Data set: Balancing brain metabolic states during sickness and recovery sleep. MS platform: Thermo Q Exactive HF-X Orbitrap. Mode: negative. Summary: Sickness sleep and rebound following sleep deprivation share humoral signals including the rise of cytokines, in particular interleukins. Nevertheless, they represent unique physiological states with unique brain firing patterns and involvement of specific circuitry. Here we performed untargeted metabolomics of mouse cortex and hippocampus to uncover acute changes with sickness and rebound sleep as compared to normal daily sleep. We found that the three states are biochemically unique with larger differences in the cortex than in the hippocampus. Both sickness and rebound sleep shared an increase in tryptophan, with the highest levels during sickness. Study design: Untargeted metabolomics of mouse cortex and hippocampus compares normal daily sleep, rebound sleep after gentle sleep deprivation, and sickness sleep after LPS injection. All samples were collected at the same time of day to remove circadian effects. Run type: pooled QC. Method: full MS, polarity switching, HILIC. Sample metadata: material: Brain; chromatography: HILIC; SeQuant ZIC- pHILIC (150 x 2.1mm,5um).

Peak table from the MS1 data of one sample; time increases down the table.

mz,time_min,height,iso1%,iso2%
447.064,1.43,8.6e5,-,-
285.222,1.43,6.9e5,-,-
417.322,1.43,4.7e5,-,-
223.001,1.43,3.3e5,-,-
765.528,1.43,3.0e5,-,-
311.295,1.45,2.9e6,26,-
373.045,1.45,1.7e6,-,-
568.268,1.45,9.3e5,-,-
403.306,1.45,7.4e5,-,-
693.412,1.45,6.0e5,-,-
239.090,1.45,4.2e5,-,-
521.082,1.45,3.6e5,-,-
221.082,1.45,3.5e5,-,-
700.503,1.45,3.3e5,-,-
731.405,1.45,3.1e5,-,-
105.019,1.45,3.0e5,-,-
199.134,1.45,3.0e5,-,-
299.026,1.47,1.9e6,-,-
71.068,1.47,1.2e6,-,-
284.258,1.47,9.9e5,-,-
339.327,1.47,9.3e5,-,-
284.229,1.47,8.3e5,-,-
241.039,1.47,4.6e5,-,-
794.556,1.47,4.2e5,-,-
846.588,1.47,4.1e5,-,-
375.042,1.47,3.3e5,-,-
673.482,1.47,3.0e5,-,-
820.572,1.49,3.6e6,55,16
297.243,1.49,3.3e6,24,-
401.291,1.49,3.2e6,26,-
269.248,1.49,2.9e6,20,-
842.556,1.49,2.0e6,56,-
71.068,1.49,1.4e6,-,-
219.103,1.49,9.1e5,-,-
167.020,1.49,8.8e5,-,-
326.270,1.49,8.6e5,-,-
870.586,1.49,8.2e5,39,-
282.271,1.49,8.0e5,-,-
297.280,1.49,6.0e5,-,-
724.599,1.49,5.0e5,-,-
165.058,1.49,5.0e5,-,-
213.149,1.49,3.9e5,-,-
301.015,1.49,3.7e5,-,-
75.962,1.49,3.7e5,-,-
167.038,1.51,4.7e6,-,-
283.271,1.51,4.6e6,22,-
296.259,1.51,3.9e6,-,-
283.252,1.51,1.8e6,-,-
299.259,1.51,1.4e6,-,-
329.269,1.51,1.2e6,24,-
283.247,1.51,1.1e6,-,-
344.280,1.51,1.0e6,-,-
314.270,1.51,1.0e6,-,-
457.187,1.51,9.1e5,32,-
285.126,1.51,8.3e5,-,-
163.062,1.51,7.4e5,-,-
283.236,1.51,7.1e5,-,-
619.289,1.51,6.9e5,-,-
715.610,1.51,5.4e5,49,-
792.541,1.51,5.2e5,76,-
374.044,1.51,4.5e5,-,-
373.259,1.51,4.1e5,-,-
722.599,1.51,3.9e5,-,-
213.092,1.51,3.0e5,-,-
451.245,1.51,2.9e5,-,-
182.964,1.53,4.1e6,-,-
283.223,1.53,1.8e6,-,-
70.571,1.53,1.1e6,-,-
393.278,1.53,1.1e6,22,-
189.092,1.53,6.9e5,-,-
255.198,1.53,4.9e5,-,-
283.226,1.54,4.0e6,-,-
97.029,1.54,1.1e6,-,-
145.050,1.54,1.1e6,-,-
70.572,1.54,9.7e5,-,-
723.595,1.54,8.3e5,-,-
255.243,1.54,8.2e5,-,-
185.118,1.54,5.3e5,-,-
255.245,1.54,4.8e5,-,-
699.497,1.54,4.7e5,-,-
300.026,1.54,4.2e5,-,-
177.092,1.54,3.9e5,-,-
191.071,1.54,3.7e5,-,-
482.216,1.54,3.7e5,-,-
125.097,1.54,3.6e5,-,-
187.097,1.54,3.4e5,-,-
373.296,1.54,3.2e5,-,-
569.272,1.54,3.1e5,-,-
268.228,1.54,3.1e5,-,-
336.327,1.54,3.1e5,-,-
133.066,1.56,3.6e6,11,-
205.160,1.56,2.5e6,17,-
298.275,1.56,1.8e6,24,-
184.961,1.56,1.5e6,-,-
283.228,1.56,1.5e6,-,-
280.265,1.56,1.3e6,25,-
312.254,1.56,1.1e6,-,-
284.259,1.56,1.1e6,-,-
233.155,1.56,7.6e5,-,-
297.263,1.56,7.2e5,-,-
